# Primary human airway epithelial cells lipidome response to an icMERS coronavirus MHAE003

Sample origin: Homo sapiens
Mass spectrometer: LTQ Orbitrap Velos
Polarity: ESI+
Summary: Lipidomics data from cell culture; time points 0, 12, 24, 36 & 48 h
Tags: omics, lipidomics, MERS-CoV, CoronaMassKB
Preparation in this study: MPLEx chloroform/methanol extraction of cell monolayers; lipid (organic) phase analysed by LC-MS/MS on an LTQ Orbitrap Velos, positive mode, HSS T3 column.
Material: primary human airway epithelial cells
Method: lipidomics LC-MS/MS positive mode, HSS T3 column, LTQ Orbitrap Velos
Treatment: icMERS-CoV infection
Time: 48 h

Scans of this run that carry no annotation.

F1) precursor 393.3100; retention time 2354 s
	309.3748,100
	365.4338,84
	376.4325,15
	310.0327,8

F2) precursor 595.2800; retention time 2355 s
	578.4773,100
	577.8501,90
	322.1151,34
	576.6666,28
	539.2363,25
	535.6699,10
	537.6010,10
	549.6880,5
	531.7286,5
	536.6981,5
	550.6339,4
	532.6837,4
	562.7497,3
	579.3901,3

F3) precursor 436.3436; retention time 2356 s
	419.4624,100
	391.3815,35
	380.4279,9
	417.6817,5
	312.3512,5
	313.3441,4
	376.4581,4
	379.4366,4

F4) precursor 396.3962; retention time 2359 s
	378.4476,100
	379.4526,12
	338.4084,6
	298.3367,3

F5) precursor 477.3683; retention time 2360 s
	459.5346,100
	421.4644,23
	460.5063,17
	419.4970,9
	446.6900,6
	355.3408,6
	417.4938,5
	432.4991,4
	403.6720,4
	435.5166,3
	209.1934,3

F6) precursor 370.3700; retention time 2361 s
	314.3608,100
	329.2159,17
	195.1475,8
	311.1918,8
	334.3106,6
	313.3826,5
	315.3415,5
	295.3585,4
	312.2843,4

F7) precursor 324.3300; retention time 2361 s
	279.1979,100
	85.0417,50
	167.1694,34
	180.2275,33
	269.2726,21
	289.3573,21
	280.2780,19
	181.0984,15
	98.1301,13
	151.1955,13

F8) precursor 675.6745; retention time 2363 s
	184.0729,100
	338.3385,18
	185.0771,15
	138.1273,10
	239.9941,8
	139.1301,7
	324.9952,7
	459.5005,7
	106.9038,7
	200.9303,7
	562.4141,7
	427.0976,7
	297.8319,6
	509.8358,6

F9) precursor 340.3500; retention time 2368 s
	111.1401,100
	128.1664,93
	97.1178,80
	125.1536,76
	114.0936,61
	112.1332,57
	123.1450,52
	210.2332,47
	137.1756,44

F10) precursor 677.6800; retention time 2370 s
	659.6562,100
	553.7245,17
	621.6786,16
	603.6772,13
	619.7623,12
	617.7673,10
	660.8259,8
	555.7788,6
	592.4921,6
	305.3782,5
	641.5742,5
	658.7652,5
	666.3808,5
	590.7387,4

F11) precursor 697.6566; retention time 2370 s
	599.6887,100
	679.7094,67
	637.6918,46
	680.7070,41
	638.6729,40
	639.6809,30
	577.7075,25
	600.7493,22
	623.8036,20
	641.7000,17
	662.7309,15
	640.9429,14
	360.2350,11
	613.6099,11

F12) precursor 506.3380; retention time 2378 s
	489.5264,100
	446.5029,47
	450.5010,44
	470.6844,43
	394.4747,26
	449.5380,16
	474.6621,16
	384.4397,14
	471.5330,14
	478.6564,13
	462.7138,13
	464.6826,13
	469.7183,11
	169.1210,11

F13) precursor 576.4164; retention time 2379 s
	558.6937,100
	557.7014,78
	489.5577,24
	559.6349,24
	519.7068,22
	516.6018,18
	518.6892,18
	531.5929,17
	540.7256,16
	476.5494,12
	530.6918,12
	520.5593,10
	517.7602,10
	539.8079,7

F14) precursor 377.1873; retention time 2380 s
	321.2753,100
	322.0526,3
	265.1794,3

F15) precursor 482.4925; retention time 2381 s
	463.7598,100
	446.5219,54
	436.8591,54
	426.4282,33
	447.5482,29
	294.3059,25
	435.8734,20
	356.4197,20
	360.4174,20
	448.5298,16
	137.1746,16
	440.5219,15
	425.5211,14
	397.3743,14

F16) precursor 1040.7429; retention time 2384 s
	255.2860,100
	227.2085,57
	1023.8881,18
	387.3831,4
	227.9280,4
	256.0703,3

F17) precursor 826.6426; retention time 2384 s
	284.3304,100
	184.0726,22
	641.5088,16
	207.9969,5
	223.9721,4

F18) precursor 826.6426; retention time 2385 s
	489.4846,100
	641.7378,89
	808.7760,73
	767.7192,69
	741.6953,54
	766.8375,36
	714.7168,33
	739.7642,30
	768.6854,27
	433.4807,20
	809.6998,19
	543.7078,16
	782.7871,14
	706.7974,12

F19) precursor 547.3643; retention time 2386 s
	227.2484,100
	530.6499,96
	531.5856,88
	199.2568,65
	529.6508,59
	491.6683,19
	512.7284,11
	488.6596,10
	460.6604,9
	503.7076,9
	293.3239,7
	485.4360,7
	501.6936,7
	123.1450,6

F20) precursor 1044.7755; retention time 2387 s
	255.2890,100
	227.2466,48
	1027.9939,12
	359.4044,8
	299.3353,6
	387.4244,5
	271.3166,5
	256.1318,4
	228.1501,3

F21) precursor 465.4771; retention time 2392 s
	140.1452,100
	420.4586,49
	409.3842,39
	448.5476,9
	140.8289,4

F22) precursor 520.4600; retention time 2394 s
	520.4589,100
	407.3314,11
	408.3339,6
	406.3279,3
	364.3253,1
	251.1980,1
	252.2015,1
	365.3307,1
	278.2161,1

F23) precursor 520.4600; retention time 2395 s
	407.4643,100
	408.4521,34
	406.4773,32
	252.3101,4
	390.4462,3
	251.2796,3
	502.6131,3

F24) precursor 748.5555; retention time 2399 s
	731.7693,100
	730.7802,32
	184.1854,16
	199.1966,12
	688.8672,4
	690.8197,4
	663.4381,3
	607.7806,3

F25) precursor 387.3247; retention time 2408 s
	201.1784,100
	219.1709,8
	370.4088,8
	173.1555,7
	331.2680,5

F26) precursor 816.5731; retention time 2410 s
	798.8202,100
	631.8279,66
	782.8291,30
	780.7852,9
	799.9662,9
	184.1264,8
	662.6022,7
	783.6423,6
	704.7632,5
	757.6635,5
	753.5568,4
	436.4333,4
	435.4316,4
	758.7627,4

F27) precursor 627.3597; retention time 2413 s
	505.4395,100
	429.3768,36
	221.2316,16
	325.3179,16
	309.3310,10
	609.6602,9
	193.2105,7
	297.2032,7
	167.1196,6
	549.5114,6
	506.0928,5
	427.4788,4
	351.3386,4
	504.1665,4

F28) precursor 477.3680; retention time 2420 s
	421.4766,100
	460.4875,51
	419.4930,21
	151.1960,17
	364.4505,15
	416.8500,15
	123.1561,11
	392.8872,11
	291.2637,10
	391.9059,10
	449.7143,10
	435.7285,9
	393.9436,8
	430.7704,8

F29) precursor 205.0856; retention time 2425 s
	149.0969,100
	135.1584,61
	144.9893,18
	176.2146,11
	150.0083,11
	147.1665,11
	169.1951,10
	164.1115,8
	203.1279,8
	160.0173,7
	100.9352,6
	161.0874,4

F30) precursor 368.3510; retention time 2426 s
	341.1626,100
	324.1137,63
	125.1618,11
	109.1497,10
	306.0486,6
	214.2624,3
	308.6653,3

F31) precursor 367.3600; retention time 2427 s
	349.4086,100
	311.2818,32
	339.3527,8
	255.2976,7
	177.2046,5
	241.3014,5
	309.3714,4
	213.1792,4
	165.1600,3
	153.1353,3
	223.2679,3

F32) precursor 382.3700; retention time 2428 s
	366.3351,100
	351.7364,100
	353.6847,94
	325.3459,77
	242.2077,67
	334.7904,54
	182.2290,53

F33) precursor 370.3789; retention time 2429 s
	329.3134,100
	324.6531,90
	310.3289,66
	311.2757,55
	195.2233,39
	227.2123,34
	245.1930,23
	217.0069,20
	284.7057,19
	113.9155,17
	294.9610,17
	301.8123,15
	269.7470,12
	118.9018,12

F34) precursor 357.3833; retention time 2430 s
	313.2790,100
	339.4202,90
	327.7159,44
	300.3692,44
	231.2187,31
	340.3274,25
	284.1952,22
	315.2998,16
	171.1686,13
	298.7672,12
	349.0090,11
	149.1394,9
	310.2988,8
	190.8323,7

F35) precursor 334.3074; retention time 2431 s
	317.3720,100
	289.3508,55
	156.9389,45
	208.2122,44
	300.0421,35
	306.3199,30
	288.1259,29
	99.1102,23
	246.2667,22
	250.7827,22
	138.1765,20
	291.1451,19
	271.2964,19
	167.1368,19

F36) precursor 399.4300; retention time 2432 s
	299.2676,100
	273.3060,29
	231.2370,25
	255.3126,19
	199.1031,13
	343.3074,8
	380.7738,8
	357.4175,5
	339.4075,5
	315.3487,5
	129.0731,5
	311.3044,4
	189.1800,4

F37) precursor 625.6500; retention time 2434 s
	607.6660,100
	569.6301,47
	608.6219,26
	567.6996,25
	565.6535,25
	493.5730,16
	505.5348,13
	589.7274,11
	507.1111,11
	541.4241,11
	593.5465,11
	566.5850,11
	551.6999,11
	568.9656,10

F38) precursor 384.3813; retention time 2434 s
	384.3795,100
	323.3302,45
	338.3772,13
	366.3718,3
	103.0753,3
	354.3723,3
	272.2943,3
	298.3104,2
	356.3515,2

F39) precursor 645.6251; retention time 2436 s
	533.5453,100
	598.7737,51
	627.6836,32
	532.6132,24
	542.6236,17
	628.7161,12
	630.6562,8
	585.6254,7
	573.7264,6
	582.6777,6
	589.7766,6
	599.6491,5
	541.7408,5
	587.6676,5

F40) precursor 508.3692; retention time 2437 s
	314.3410,100
	183.1486,4
	296.3290,3
	109.1010,3
	140.1431,3

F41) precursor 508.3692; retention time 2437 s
	491.5547,100
	315.3707,99
	489.7856,48
	462.7441,25
	450.7330,23
	449.8261,19
	499.9001,18
	472.9230,17
	423.1613,15
	123.1072,12
	184.9810,12
	395.4041,11
	493.6846,9
	122.0114,9

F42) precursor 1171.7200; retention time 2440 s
	1153.9496,100
	963.6615,89
	533.6529,59
	814.7214,56
	721.5582,54
	583.3580,54
	459.3593,52
	1128.9860,49
	1137.4076,47
	1135.9998,47
	989.1908,44
	675.8193,43
	1143.3523,43
	1075.1482,43

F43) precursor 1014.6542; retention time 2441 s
	528.6548,100
	852.8896,43
	690.8301,22
	510.6205,18
	996.8453,10
	689.9437,6
	851.9198,5
	529.5005,3

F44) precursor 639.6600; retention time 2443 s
	621.7043,100
	517.5116,66
	579.7092,54
	583.5056,46
	309.3083,25
	519.5231,25
	441.4892,22
	565.6653,19
	515.6558,18
	507.7350,14
	622.8353,14
	597.6859,12
	561.5780,11
	401.3844,11

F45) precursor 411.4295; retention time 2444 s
	285.3339,100
	100.1337,76
	394.4749,54
	217.0004,30
	366.6655,25
	299.3562,18
	354.3830,16
	169.1741,13
	356.3501,13
	350.8205,12
	348.3562,12
	233.2074,11
	379.4554,11
	395.1791,10

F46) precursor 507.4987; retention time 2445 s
	498.9898,100
	451.4798,54
	449.4288,47
	447.5220,47
	227.2819,37
	477.5391,23
	461.6620,22
	433.5207,18
	475.7383,18
	225.2017,15
	423.2337,11
	444.1971,11
	249.2444,11
	450.8181,11

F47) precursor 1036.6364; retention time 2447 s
	874.8690,100
	875.8403,23

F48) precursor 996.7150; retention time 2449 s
	979.8508,100
	387.4100,15
	510.6799,14
	515.5836,11
	559.6556,11
	531.5240,9
	487.5354,9
	359.3873,7
	575.5723,7
	672.8518,7
	725.7445,6
	513.5477,5
	492.5954,5
	753.8430,4

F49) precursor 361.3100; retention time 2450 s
	175.1659,100
	135.1613,21
	175.8203,15
	305.3222,11
	247.2840,9
	149.1375,7
	125.1247,6
	203.2485,5
	217.2751,5
	344.3349,3
	109.1330,3

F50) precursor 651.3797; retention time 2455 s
	539.2545,100
	483.1924,29
	184.0730,15
	595.3170,13
	511.2234,5
	455.1611,5
	427.1295,4
	389.1508,3

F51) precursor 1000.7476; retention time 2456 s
	984.0874,100
	387.4500,70
	359.3831,60
	256.2153,53
	228.0264,52
	983.0245,37
	403.2357,11
	729.7886,10
	838.8091,10
	913.6909,7
	757.8639,7
	607.6415,7
	889.1396,6
	431.5036,6

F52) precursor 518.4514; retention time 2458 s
	406.4849,100
	405.4763,23
	501.5677,19
	473.4050,13
	291.2852,7
	407.1343,6
	251.2794,5
	364.4181,3

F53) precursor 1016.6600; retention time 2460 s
	529.6582,100
	528.6827,74
	530.6891,68
	854.8849,66
	854.0127,37
	691.7220,33
	692.7755,21
	931.7031,20
	510.7087,17
	877.6157,16
	999.1924,16
	547.6981,15
	980.7502,12
	511.9175,12

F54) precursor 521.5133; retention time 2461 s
	503.5803,100
	504.5740,35
	485.5829,13
	461.5197,12
	465.4925,8
	491.6685,6
	486.6529,5
	433.7025,5
	464.7039,4
	489.7123,4
	254.3049,3
	391.4684,3

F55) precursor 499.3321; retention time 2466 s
	443.2696,100
	499.3324,17
	387.2072,13

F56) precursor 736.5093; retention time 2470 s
	718.7698,100
	691.8103,91
	184.0768,76
	719.7565,58
	717.6652,44
	678.8134,43
	595.7724,37
	676.8190,37
	638.8260,33
	677.9152,31
	705.0498,21
	709.7610,20
	727.8002,20
	692.9240,19

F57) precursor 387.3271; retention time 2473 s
	201.1902,100
	219.2505,10
	173.1850,10
	331.2989,8
	201.9565,6

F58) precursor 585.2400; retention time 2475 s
	568.2462,100
	211.2433,20
	340.0981,16
	566.9241,8
	529.5411,4
	566.1760,3

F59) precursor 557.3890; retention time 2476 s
	501.5383,100
	539.6794,65
	538.6780,32
	540.6000,15
	500.7210,10
	499.5826,8
	445.5232,6
	521.5904,5
	494.5713,5
	497.7118,4
	549.1555,4
	472.5517,4
	511.6880,4
	522.6479,3

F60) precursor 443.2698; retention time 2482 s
	387.3650,100
	388.0637,8

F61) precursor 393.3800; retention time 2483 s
	376.3883,100
	281.3386,14
	309.3243,10
	165.1999,10
	295.3668,8
	125.0118,6
	149.0766,6
	235.2328,6
	267.2210,6
	139.1241,5
	169.1330,5
	95.1218,4
	377.1465,4
	150.0470,4

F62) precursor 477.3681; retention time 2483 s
	421.4135,100
	460.5261,59
	417.5056,16
	193.2008,14
	435.4938,14
	375.3420,12
	209.2534,12
	123.0931,11
	179.2058,11
	357.4099,10
	355.3864,10
	403.4938,10
	165.1390,10
	422.1747,9

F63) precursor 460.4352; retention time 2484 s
	131.1409,100
	113.0756,25
	443.4834,15
	441.7014,14
	404.4469,12
	403.4360,6
	397.4309,5
	415.4775,4
	122.9817,4
	109.1272,3
	127.1213,3

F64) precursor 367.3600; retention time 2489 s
	350.2073,100
	269.3229,73
	227.2579,69
	310.3149,36
	185.1813,34
	83.0613,30
	199.2569,28
	123.1534,27
	240.2345,23
	308.6657,19
	205.2396,18
	265.2693,18

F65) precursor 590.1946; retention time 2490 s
	572.7303,100
	571.7155,75
	573.6345,75
	531.8157,20
	529.7184,18
	532.6385,15
	530.7050,13
	308.3310,13
	533.7276,13
	516.5844,10
	558.7058,8
	545.7007,8
	527.6966,8
	546.7262,8

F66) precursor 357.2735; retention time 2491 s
	357.2729,100
	326.3408,2
	286.3372,2
	100.1118,2
	296.3304,1
	338.3757,1
	285.3341,1
	184.2057,1
	327.3431,1
	212.2355,1
	300.3248,1

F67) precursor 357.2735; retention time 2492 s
	339.4147,100
	340.3600,31
	299.3618,8
	269.1931,5
	295.3499,5
	217.2354,3
	135.0789,3
	253.1115,3

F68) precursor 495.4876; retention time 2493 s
	439.3113,100
	185.2400,66
	476.7208,38
	435.4810,31
	437.4567,18
	463.5023,17
	436.4637,15
	449.6899,14
	397.4508,14
	432.7178,13
	467.7425,12
	301.3195,12
	451.4845,12
	440.3958,11

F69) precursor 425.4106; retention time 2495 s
	407.4872,100
	369.4108,21
	355.2754,13
	141.1521,12
	380.4485,7
	396.7049,5
	175.1913,3
	382.6921,3
	340.4179,3

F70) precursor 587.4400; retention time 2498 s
	500.3401,100
	123.1170,67
	211.2027,51
	444.2711,50
	507.1538,37
	106.9008,35
	107.9799,35
	251.7947,34
	434.3383,33
	406.4927,33
	434.3810,29

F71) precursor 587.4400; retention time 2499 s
	569.7971,100
	570.4543,83
	529.6686,37
	500.5677,30
	568.7639,24
	531.7255,19
	530.5083,12
	499.7044,9
	342.2959,9
	551.7539,8
	524.7212,7
	527.7176,7
	545.5721,6
	489.7538,6

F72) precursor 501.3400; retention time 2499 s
	444.4655,100
	445.4268,98
	443.5117,14
	446.0717,9
	483.5696,4

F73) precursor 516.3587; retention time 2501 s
	498.5751,100
	460.4527,62
	499.5509,46
	497.6817,15
	471.5298,14
	458.5560,14
	481.5014,9
	355.4380,9
	456.5125,9
	453.5410,9
	480.6984,8
	484.5870,7
	437.5259,7
	404.4933,7

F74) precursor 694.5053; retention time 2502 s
	196.1978,100
	658.8115,60
	358.3900,24
	676.7355,15
	359.3512,13
	195.1270,12
	636.6638,7
	675.9101,7
	638.6422,6
	677.6778,6
	184.0909,5
	659.7466,4
	649.6721,4
	635.5942,4

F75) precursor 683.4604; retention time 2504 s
	370.4028,100
	500.4422,97
	314.3407,83
	624.4344,48
	146.9813,17
	297.2401,8
	311.2938,7
	155.0094,7
	300.3238,6
	283.2638,4
	552.5995,4
	342.3729,4
	109.1009,4
	143.0479,4

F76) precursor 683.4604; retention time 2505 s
	624.6513,100
	665.7368,25
	664.7448,15
	666.6215,13
	625.7067,11
	623.6231,10
	619.8618,6
	627.6509,5
	607.7665,5
	637.9553,4
	500.7876,4
	638.8120,4
	585.8403,4
	563.7640,3

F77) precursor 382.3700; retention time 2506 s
	355.2687,100
	353.6761,47
	363.8896,13
	351.7521,6
	345.6784,5
	125.0580,4

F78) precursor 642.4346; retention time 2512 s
	625.6288,100
	519.4980,81
	501.5326,31
	624.9200,18
	413.4557,9
	623.9066,5
	520.5817,4
	607.7279,4
	597.6184,3

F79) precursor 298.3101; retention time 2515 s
	298.3101,100
	297.3343,28
	298.3464,18
	298.2431,1
	298.2656,1
	298.2293,1
	298.1955,1

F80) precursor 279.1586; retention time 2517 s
	205.1051,100
	149.0852,19
	205.7720,10

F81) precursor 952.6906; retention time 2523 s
	255.3158,100
	227.2303,57
	935.9672,16
	227.8362,5
	935.3462,5

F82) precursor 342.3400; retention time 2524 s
	326.3689,100
	281.7002,52
	308.6693,47
	198.1730,45
	297.2210,29
	284.3120,29
	279.1615,27
	258.0877,23
	263.2496,23
	305.3272,22
	301.9100,21
	212.2634,20
	154.0153,19
	135.1690,19

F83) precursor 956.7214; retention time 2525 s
	255.3220,100
	227.2352,62
	939.9294,7
	227.9334,6
	387.3763,5
	359.3087,5
	299.3235,4
	938.9493,4

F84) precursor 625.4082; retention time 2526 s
	607.5840,100
	519.4899,50
	501.5166,31
	503.5539,25
	569.5151,8
	383.4451,6
	245.2478,5
	500.6661,5
	265.2309,5
	365.3677,5
	215.1727,4
	263.2032,4
	185.2359,3

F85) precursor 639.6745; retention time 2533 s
	621.7055,100
	583.6111,67
	622.7147,34
	581.6354,25
	519.5289,25
	579.6721,23
	565.6104,17
	576.7416,15
	554.4449,10
	595.6469,10
	327.3644,9
	594.7197,9
	551.6589,9
	527.4637,9

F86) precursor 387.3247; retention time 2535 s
	201.2130,100
	331.2862,14
	243.2464,13
	219.2325,8
	217.2771,6
	173.1225,6

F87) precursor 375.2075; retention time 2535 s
	319.1451,100
	375.2074,59
	263.0828,57

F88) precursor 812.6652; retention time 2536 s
	207.9977,100
	184.0731,64
	326.3406,51
	375.2067,44
	431.2699,38
	605.5471,18
	120.9661,14
	487.3309,12
	627.5291,10
	95.0854,5
	319.1389,5
	772.3968,5
	110.0213,4
	102.1169,4

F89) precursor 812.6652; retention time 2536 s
	487.4898,100
	431.4507,13

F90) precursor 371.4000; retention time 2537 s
	195.0356,100
	343.3751,29
	355.0687,25
	285.0084,20
	353.3606,14
	116.9677,14
	301.3298,12
	329.0069,12
	310.9959,9
	268.9492,8
	203.1425,5
	300.3255,4
	283.3183,4
	353.0436,4

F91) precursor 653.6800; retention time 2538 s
	621.7318,100
	635.7382,49
	597.5530,35
	636.6059,33
	329.1880,28
	595.6386,20
	593.6583,16
	608.6915,9
	617.8542,9
	256.3110,8
	227.2599,8
	590.4504,8
	515.4680,7
	555.7366,7
